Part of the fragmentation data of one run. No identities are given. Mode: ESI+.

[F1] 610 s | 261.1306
strong, >25% | 261.1313
medium, 5-25% | 255.0867; 232.1306; 229.7382; 227.9198; 188.9613; 186.7844; 170.9115; 143.9991; 138.8256; 110.0098; 98.0600

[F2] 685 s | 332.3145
strong, >25% | 332.3150
medium, 5-25% | 314.2994; 296.1455; 295.9503; 291.8593; 273.1093; 271.2878; 270.3371; 270.2755; 261.2842; 256.8794; 235.1697; 177.8682; 129.9917; 129.1040; 123.1165; 102.0876; 98.0836

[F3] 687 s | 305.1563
strong, >25% | 305.1571; 256.2610
medium, 5-25% | 302.9108; 292.0399; 287.2605; 286.9267; 279.0688; 275.3376; 265.1432; 258.2660; 257.2882; 249.9036; 248.0414; 224.1081; 214.0864; 187.1057; 174.0667; 122.0897

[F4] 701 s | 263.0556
strong, >25% | 263.0573; 261.1291
medium, 5-25% | 261.0411; 260.7950; 251.0778; 223.0663; 223.0004; 206.1611; 201.9138
weak, <5% | 242.9421; 232.1059; 226.8779; 207.0236; 180.0805; 172.1180; 158.9611; 121.0273; 45.0580

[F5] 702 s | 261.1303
strong, >25% | 261.1311
medium, 5-25% | 259.2816; 250.8509; 236.2022; 235.9789; 231.1004; 226.1561; 219.8996; 209.9333; 190.8645; 189.8540; 185.1042; 142.9809; 142.1278; 129.9688; 123.0810

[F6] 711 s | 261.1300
strong, >25% | 261.1292
medium, 5-25% | 259.0275; 241.0539; 235.8875; 207.0340; 186.1511; 176.1312; 148.9801; 126.9531; 61.9568

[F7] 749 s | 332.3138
strong, >25% | 332.3155
medium, 5-25% | 330.2342; 315.0317; 291.0811; 290.8757; 284.2966; 268.2566; 267.0453; 251.0341; 240.2604; 240.0199; 237.9154; 234.9958; 202.8911; 201.8689; 144.9560; 134.1060; 70.9932

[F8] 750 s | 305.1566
strong, >25% | 305.1579
medium, 5-25% | 303.1598; 285.2834; 284.3497; 264.9095; 263.8933; 248.1319; 245.0851; 239.9551; 207.1829; 189.8597

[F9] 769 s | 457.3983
strong, >25% | 457.3997
medium, 5-25% | 425.2496; 417.7639; 408.7939; 398.3280; 383.7263; 380.3846; 380.3148; 360.0785; 345.8109; 337.0219; 330.8427; 321.0229; 266.2783; 260.9112; 192.9077; 183.2138; 112.0693

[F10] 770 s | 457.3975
strong, >25% | 457.3986
medium, 5-25% | 454.1841; 398.3191; 380.3124; 308.2960; 247.2444; 158.0783; 123.0501; 121.1026; 116.0688; 115.8466; 100.0466
weak, <5% | 442.4062; 399.3260; 363.0754; 165.1557; 125.0963; 112.0734

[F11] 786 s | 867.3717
strong, >25% | 454.1707; 453.1685
medium, 5-25% | 455.1692; 437.1809
weak, <5% | 736.8105; 540.1604; 460.8079; 457.9030; 456.1715; 454.9861; 453.3107; 400.9285; 399.0338; 355.2077; 278.3471; 159.0440; 104.9466; 91.0513

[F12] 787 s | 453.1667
strong, >25% | 453.1666; 239.1661
medium, 5-25% | 438.4044; 433.2732; 428.7980; 406.1896; 393.7197; 298.8533; 255.9642; 240.1653; 238.9844; 237.1082; 235.0532; 184.8929

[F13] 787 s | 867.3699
strong, >25% | 454.1735; 453.1667
medium, 5-25% | 455.1685; 62.9191
weak, <5% | 654.7077; 456.1758; 454.0478; 452.1075; 438.2044; 437.1953; 436.0739; 350.6867; 342.1889; 321.7537; 304.6789; 256.7608; 187.8735; 122.9484

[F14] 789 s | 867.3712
strong, >25% | 454.1700; 453.1655
medium, 5-25% | 455.1659
weak, <5% | 759.8671; 628.9839; 498.9003; 456.8728; 456.1635; 454.2852; 452.8954; 437.1979; 430.6591; 377.8923; 366.7060; 334.0574; 326.7790; 278.1445; 243.2432

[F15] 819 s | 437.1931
strong, >25% | 437.1925
medium, 5-25% | 414.4955; 297.1875; 249.1738
weak, <5% | 423.3472; 395.2146; 371.3210; 360.1954; 359.1009; 357.3417; 355.2942; 340.1456; 336.3242; 334.6619; 322.8619; 304.8706; 278.1548; 165.1379

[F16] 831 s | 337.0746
strong, >25% | 337.0749
medium, 5-25% | 233.0624
weak, <5% | 334.1779; 319.2886; 314.0187; 313.8953; 312.8348; 293.9404; 270.9788; 268.7686; 252.2591; 245.7550; 238.1457; 152.8557; 97.9713

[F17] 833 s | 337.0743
strong, >25% | 337.0743
medium, 5-25% | 261.1649; 241.1754; 208.9138; 137.1305; 115.9388
weak, <5% | 335.2150; 335.1754; 303.7316; 288.2491; 265.2398; 239.0463; 193.7792; 181.1157

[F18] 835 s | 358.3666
strong, >25% | 358.3667
medium, 5-25% | 340.3557; 299.9562; 289.1356; 287.9253; 270.0232; 265.7202; 260.0345; 255.1123; 252.9077; 249.8248; 203.8818; 202.9366; 172.9340; 149.1385; 144.8579; 125.1544; 106.0857

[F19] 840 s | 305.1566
strong, >25% | 305.1583; 303.1367
medium, 5-25% | 291.0945; 282.8781; 220.0591; 215.0598; 178.2106; 172.8605

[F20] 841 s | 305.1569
strong, >25% | 305.1588
medium, 5-25% | 303.1385; 302.9138; 284.8768; 266.7754; 263.9045; 252.7556; 241.1466; 236.8605; 185.8253; 133.9078; 75.0956

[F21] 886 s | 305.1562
strong, >25% | 305.1574
weak, <5% | 303.2049; 302.9207; 286.2726; 285.6937; 284.8264; 282.0153; 266.1744; 261.9087; 259.8610; 258.0323; 246.1171; 234.7579; 211.9947; 210.1903; 152.0399; 71.1006

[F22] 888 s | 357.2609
strong, >25% | 357.2612
medium, 5-25% | 355.2719; 332.1981; 316.1613; 261.1428; 202.8259; 196.9396; 162.9483; 124.9563; 122.0588

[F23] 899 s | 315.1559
strong, >25% | 315.1579
medium, 5-25% | 313.2334; 313.1625; 297.2239; 242.8900; 200.9398; 193.1622; 189.0107; 183.1789; 171.0041; 164.7955; 121.0867

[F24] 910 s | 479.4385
strong, >25% | 479.4349; 461.4281
medium, 5-25% | 473.8266; 462.4323; 460.3933; 453.9803; 440.1818; 433.2029; 423.3467; 422.3633; 405.3359; 389.8397; 377.2271; 322.3215; 321.3265; 240.1213; 173.0855; 125.1029

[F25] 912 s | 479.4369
strong, >25% | 479.4366; 461.4263; 321.3259
medium, 5-25% | 463.4345; 462.4290; 460.4234; 434.7910; 421.3503; 417.9546; 416.3246; 357.8646; 329.2514; 294.1551; 277.7630; 208.0803; 171.0232; 166.0880; 117.9619

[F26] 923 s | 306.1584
strong, >25% | 306.1597; 149.0237
medium, 5-25% | 304.2978; 296.9168; 281.8784; 271.1002; 266.7398; 260.1082; 250.8766; 239.9121; 238.8682; 237.0507; 179.1793; 117.8735; 112.9624; 84.0526

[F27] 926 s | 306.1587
strong, >25% | 149.0255
medium, 5-25% | 304.1501; 290.9624; 265.9082; 249.1834; 247.1673; 230.2664; 221.0081; 178.9209; 150.0293; 143.1692; 121.0319; 48.9753

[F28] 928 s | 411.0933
strong, >25% | 411.0919
weak, <5% | 408.3018; 395.3055; 375.3163; 371.1613; 366.0853; 359.0215; 358.0342; 307.6813; 296.9370; 285.8517; 268.3347; 266.1645; 261.7057; 224.1375; 189.0378; 155.0113; 95.0366

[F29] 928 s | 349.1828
strong, >25% | 349.1833
medium, 5-25% | 347.2667; 347.1777; 310.0883; 307.2661; 281.9048; 249.1203; 212.0612; 199.0650

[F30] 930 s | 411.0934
strong, >25% | 411.0934
weak, <5% | 409.2468; 404.2635; 391.2406; 377.1272; 371.2369; 371.1575; 369.9074; 324.9576; 290.1313; 276.2033; 260.8759; 250.1551; 236.9801; 163.8031; 144.9321; 109.1057; 67.8986

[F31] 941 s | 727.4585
strong, >25% | 727.4573
medium, 5-25% | 724.9317; 704.8543; 685.4496; 657.6435; 641.3396; 622.1756; 571.9453; 526.8259; 523.0229; 507.7514; 464.8723; 455.3012; 301.1398; 294.9414; 284.9376; 276.9515; 158.9590

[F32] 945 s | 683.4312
strong, >25% | 683.4342
medium, 5-25% | 597.3350
weak, <5% | 676.3594; 664.2863; 585.3632; 577.9951; 567.4594; 516.3519; 515.2355; 429.1940; 382.9464; 359.0400; 309.0371; 283.2260; 261.7956; 255.1021; 217.0665; 164.0142

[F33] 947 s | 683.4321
strong, >25% | 683.4299
weak, <5% | 672.3541; 615.4952; 597.3295; 554.3043; 547.8800; 541.4932; 529.3950; 455.3036; 428.7901; 391.2045; 389.9065; 375.1040; 357.1984; 306.9414; 139.0670; 135.0062; 129.9825

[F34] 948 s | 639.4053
strong, >25% | 639.4077
medium, 5-25% | 553.2851; 199.0930
weak, <5% | 637.1154; 596.7149; 571.3257; 557.4156; 555.7488; 528.0225; 463.4950; 362.9276; 348.1797; 335.1972; 303.1978; 288.0194; 230.1092; 188.1030; 143.0833

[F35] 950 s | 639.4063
strong, >25% | 639.4051
medium, 5-25% | 633.9554; 612.7826; 553.2863; 550.7115; 542.0771; 432.3667; 371.1635; 348.2353; 306.1262; 287.1508
weak, <5% | 620.5569; 596.9523; 570.9497; 534.0580; 503.9231; 243.1284; 185.8822

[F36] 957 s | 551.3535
strong, >25% | 551.3516
medium, 5-25% | 465.2450
weak, <5% | 549.4841; 549.2462; 546.3488; 543.7699; 530.4445; 529.5281; 510.4538; 364.8335; 358.9272; 290.0767; 287.1416; 226.9585; 215.0919; 199.0861; 186.0865; 122.1532

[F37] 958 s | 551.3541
strong, >25% | 551.3536
medium, 5-25% | 142.0709
weak, <5% | 549.3275; 528.0224; 527.9904; 464.9615; 423.0399; 359.8591; 322.7366; 287.1519; 276.1236; 215.0868; 199.0921; 185.1097; 182.8851; 173.0751; 156.0786; 139.0694

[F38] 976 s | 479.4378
strong, >25% | 479.4391; 461.4312
medium, 5-25% | 477.4104; 477.3174; 466.9473; 462.4321; 461.1508; 438.9854; 424.3782; 423.3729; 421.3586; 421.3069; 389.8093; 245.0413; 225.1410; 126.1104; 125.1088; 103.0572

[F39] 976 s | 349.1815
strong, >25% | 349.1816
medium, 5-25% | 347.2487; 347.1413; 331.2451; 323.1200; 309.1919; 307.0887; 305.7474; 238.0938; 210.1069; 202.8828; 194.1168; 177.1312; 174.8605; 150.0847

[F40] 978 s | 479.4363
strong, >25% | 479.4390; 462.4309; 461.4253
medium, 5-25% | 476.3438; 463.4303; 441.2943; 423.3754; 422.3591; 421.3649; 317.2863; 276.8323; 225.1382; 208.9516; 197.0710; 185.0396; 129.9918; 126.1137; 125.1092

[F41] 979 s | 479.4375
strong, >25% | 479.4370; 461.4296
medium, 5-25% | 476.2954; 462.4179; 459.6639; 459.4719; 440.8256; 424.3744; 423.3789; 421.3625; 414.2767; 359.2253; 343.2231; 322.3472; 321.3173; 229.2045; 225.1439; 125.1075

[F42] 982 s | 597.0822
strong, >25% | 597.0793
medium, 5-25% | 595.3817; 577.1307; 563.3670; 554.1414; 549.8862; 548.0209; 477.8043; 337.2669; 184.8934; 107.0450
weak, <5% | 233.9841

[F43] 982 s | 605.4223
strong, >25% | 605.4260
medium, 5-25% | 603.3901; 587.9050; 517.5613; 401.9580; 351.1016; 345.2562; 327.8090; 173.0754; 158.9564
weak, <5% | 603.5101

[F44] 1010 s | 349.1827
strong, >25% | 349.1812
weak, <5% | 347.1887; 333.1161; 324.9858; 309.1982; 303.1700; 294.3498; 281.9047; 265.8528; 260.1624; 237.8753; 230.0820; 210.1843; 196.2026; 177.1573; 153.0993; 140.9629; 128.1308

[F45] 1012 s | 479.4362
strong, >25% | 479.4393; 461.4286
medium, 5-25% | 477.4445; 476.9472; 476.7864; 463.4209; 462.4293; 445.3082; 441.2561; 423.3697; 421.3664; 390.2961; 366.8589; 315.1589; 277.9391; 226.1430; 126.1125; 125.1036

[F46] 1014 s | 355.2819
strong, >25% | 355.2801
medium, 5-25% | 353.3204; 353.2265; 349.1871; 342.1786; 333.2871; 316.2835; 315.1537; 313.2010; 306.8129; 282.8615; 268.7490; 234.2824; 209.0924; 203.2342; 188.1441; 177.1443; 144.0827

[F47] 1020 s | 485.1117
strong, >25% | 485.1116
weak, <5% | 483.4626; 482.2996; 481.2028; 464.4507; 457.2983; 454.4172; 418.3738; 403.2870; 384.7206; 353.8435; 339.1806; 335.1059; 333.0869; 321.0332; 283.2798; 239.8747; 226.9462

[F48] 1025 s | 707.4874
strong, >25% | 707.4896
medium, 5-25% | 705.4459; 703.6708; 696.1151; 686.7943; 637.0370; 624.9883; 612.8181; 521.0445; 389.2983; 250.1804; 180.7973; 164.0069; 158.9639; 132.0100; 128.9613
weak, <5% | 226.9527

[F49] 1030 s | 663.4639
strong, >25% | 663.4644
medium, 5-25% | 524.4745; 523.4736
weak, <5% | 641.3193; 629.1002; 615.1213; 613.9323; 589.9820; 523.6238; 494.4880; 478.3527; 299.2569; 252.8761; 233.1659; 226.9474; 149.8637; 134.0877; 123.1276

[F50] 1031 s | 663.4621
strong, >25% | 663.4648
medium, 5-25% | 524.4744; 523.4783
weak, <5% | 587.1676; 552.6953; 543.7667; 523.6516; 456.8742; 418.1919; 375.3107; 357.1356; 295.7112; 268.2616; 226.9547; 215.1480; 135.0783; 135.0020; 109.0976

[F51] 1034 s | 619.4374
strong, >25% | 619.4387
weak, <5% | 617.1462; 616.1635; 616.0795; 608.9962; 555.1354; 532.5884; 492.7769; 451.8636; 411.3294; 395.3577; 361.1901; 336.0328; 333.1568; 331.2632; 311.9241; 288.8210; 226.9557

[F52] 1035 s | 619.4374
strong, >25% | 619.4426
weak, <5% | 617.4805; 616.5010; 616.4544; 615.5704; 615.4993; 593.1864; 583.2333; 582.1091; 547.0289; 446.8091; 341.3620; 267.0910; 263.2440; 259.1397; 226.9533; 221.1176; 214.1272

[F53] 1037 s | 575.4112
strong, >25% | 575.4114
weak, <5% | 572.4820; 571.0690; 550.1050; 545.5166; 541.8412; 539.0419; 513.4758; 510.8993; 452.8577; 434.3599; 410.2638; 363.1743; 302.7406; 179.1258; 143.0882; 125.0407; 123.1164

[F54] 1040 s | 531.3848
strong, >25% | 531.3861
weak, <5% | 529.5384; 528.4169; 526.2141; 511.3456; 502.3083; 496.7790; 482.7333; 463.8859; 447.8029; 420.6617; 390.6664; 370.0380; 367.9963; 273.2741; 251.2205; 163.1060; 133.0802

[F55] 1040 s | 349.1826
strong, >25% | 349.1847
medium, 5-25% | 347.2007; 347.1524; 344.1516; 335.3072; 325.8519; 321.8191; 309.2234; 303.1464; 275.1230; 268.9680; 265.8988; 237.2194; 212.0732; 209.2193; 151.0992; 139.0369; 103.8974

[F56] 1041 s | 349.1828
strong, >25% | 349.1838
medium, 5-25% | 329.2380; 292.1354; 217.1553; 172.8401; 106.9011; 105.0387

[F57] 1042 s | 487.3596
strong, >25% | 487.3623
medium, 5-25% | 444.2766; 357.3644
weak, <5% | 485.2513; 474.5564; 451.7372; 436.2961; 426.6512; 426.2402; 423.8890; 391.9542; 380.2147; 366.3072; 328.8878; 305.8939; 263.1250; 237.9436; 225.2210

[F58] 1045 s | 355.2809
strong, >25% | 355.2807
weak, <5% | 353.2150; 353.1736; 338.3528; 335.1899; 319.3382; 316.1594; 315.2663; 314.1808; 310.1194; 290.9756; 262.1856; 227.9496; 222.8996; 159.1495; 133.0685; 53.9159

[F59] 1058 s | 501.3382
strong, >25% | 501.3388
medium, 5-25% | 499.3617; 499.2656; 498.8210; 483.8527; 464.1940; 416.9710; 415.0995; 404.3874; 397.2312; 362.9228; 265.9633; 233.1657; 226.9543; 188.1059; 186.0805; 169.1545; 158.9714

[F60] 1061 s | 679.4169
strong, >25% | 679.4208
medium, 5-25% | 677.4511; 536.4789
weak, <5% | 637.0114; 633.4649; 616.4948; 545.8839; 538.4737; 537.4836; 535.4764; 533.9664; 403.3673; 374.8732; 323.1803; 265.9730; 200.9594; 175.1314; 97.0652

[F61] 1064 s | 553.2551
strong, >25% | 553.2555
medium, 5-25% | 551.6038; 551.3505; 537.3837; 519.3683; 518.8106; 394.1268; 350.8733; 173.0776
weak, <5% | 548.0383; 534.4073; 525.0215; 470.0174; 465.7855; 318.9041; 300.2762; 225.1186; 216.9287

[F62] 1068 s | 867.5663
strong, >25% | 867.5631
medium, 5-25% | 864.7483; 686.2414; 664.7750; 650.6671; 583.6995; 508.9446; 498.9101; 441.2940; 429.7599; 393.1996; 387.2550; 320.8661; 306.8792; 302.9867; 277.1402; 258.9475; 226.9571

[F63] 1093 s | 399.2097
strong, >25% | 399.2112
medium, 5-25% | 397.3364
weak, <5% | 397.2643; 381.2996; 380.3069; 380.2564; 379.3100; 350.7060; 314.9222; 272.8067; 272.1858; 265.9601; 243.9424; 215.0249; 208.9801; 207.1800; 156.1422; 150.0882

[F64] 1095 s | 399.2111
strong, >25% | 399.2105
medium, 5-25% | 397.3157; 397.1943
weak, <5% | 388.9684; 357.1312; 352.6694; 323.2842; 316.2517; 312.0855; 287.1725; 287.1017; 281.0703; 266.9706; 264.7735; 245.1189; 215.1096; 158.9564; 146.0604

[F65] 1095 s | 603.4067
strong, >25% | 603.4088
medium, 5-25% | 213.1089; 171.1041
weak, <5% | 601.5403; 561.1816; 559.3962; 548.8503; 544.4389; 539.8049; 533.0702; 417.7151; 385.1624; 382.0945; 357.1500; 304.9229; 224.8802; 181.0945; 173.0727

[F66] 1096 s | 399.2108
strong, >25% | 399.2111
medium, 5-25% | 397.3254; 331.1468; 304.0128; 265.9567
weak, <5% | 397.2888; 396.3074; 391.3506; 384.3073; 376.7368; 376.2231; 371.8466; 356.2590; 330.9440; 298.1455; 278.9919; 197.9322; 103.9602

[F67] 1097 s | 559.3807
strong, >25% | 559.3845
medium, 5-25% | 556.1857; 554.3613; 524.7990; 494.0982; 477.1342; 448.3669; 423.1385; 289.2064; 276.9413; 255.9552; 254.1498; 199.0455; 184.9555; 177.1098
weak, <5% | 556.3517; 265.9596; 226.9450

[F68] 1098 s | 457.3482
strong, >25% | 457.3498; 455.3068
medium, 5-25% | 455.1286; 454.4897; 453.6672; 436.1247; 430.6844; 415.3828; 371.2138; 356.1689; 351.1573; 340.3293; 290.0057; 222.2525; 202.1462; 185.8824; 179.1792; 166.9048

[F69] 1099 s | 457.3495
strong, >25% | 457.3518
medium, 5-25% | 455.3138
weak, <5% | 455.4263; 454.7775; 454.0611; 453.5312; 393.7913; 390.7915; 388.2814; 377.1461; 371.3093; 369.2719; 361.2801; 353.7201; 351.0003; 344.1582; 324.7061; 305.7224

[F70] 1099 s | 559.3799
strong, >25% | 559.3795
medium, 5-25% | 513.3702; 264.0483; 188.0593
weak, <5% | 557.1102; 544.0391; 502.5615; 501.7631; 499.1096; 454.1926; 439.3181; 400.2713; 383.1258; 356.8502; 317.2042; 307.1369; 217.1019; 158.9612

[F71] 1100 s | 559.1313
strong, >25% | 559.1299
medium, 5-25% | 557.4416; 556.3444
weak, <5% | 557.3776; 533.4645; 520.9935; 518.7789; 518.3212; 516.6912; 467.2041; 423.9079; 387.1212; 385.1383; 372.3760; 270.0030; 265.9662; 226.9439; 173.0776

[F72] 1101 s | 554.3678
strong, >25% | 554.3681
medium, 5-25% | 551.3408; 528.9941; 518.3278; 508.5077; 442.6991; 419.1964; 415.6627; 371.0925; 317.2891; 273.9779; 256.2064; 225.0639; 223.0618; 200.1671; 173.1221; 133.0821; 122.0915

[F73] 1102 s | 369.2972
strong, >25% | 369.2980
medium, 5-25% | 367.2351; 359.1723; 356.0681; 355.0699; 338.7484; 333.3196; 318.7374; 297.2045; 286.0135; 285.0086; 272.9907; 267.0001; 248.9036; 241.9724; 235.0963; 186.0071; 165.1583

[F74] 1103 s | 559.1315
strong, >25% | 559.1321
weak, <5% | 556.8759; 555.8901; 535.3472; 525.8619; 511.4305; 499.3324; 406.0341; 373.0952; 372.0925; 362.3708; 353.3201; 349.2578; 293.1698; 271.1919; 251.1161; 227.0672; 173.0779

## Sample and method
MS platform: maXis
Preparation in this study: Agar plugs extracted with 4:1 ethyl acetate-methanol plus 0.1% TFA, sonicated, dried, resuspended in acetonitrile; UHPLC Kinetex C18 with water/acetonitrile formic acid gradient, maXis Q-TOF, ESI positive, data-dependent MS/MS.
Study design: Microbial isolates (bacteria, fungi, cyanobacteria) were cultured from a Peltigera hymenina lichen on different agar media and extracted for LC-MS/MS. The data were co-networked with lichen scrape spectra to assign molecules to producer microbes.
This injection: run type: medium control
Project: Lichen isolates
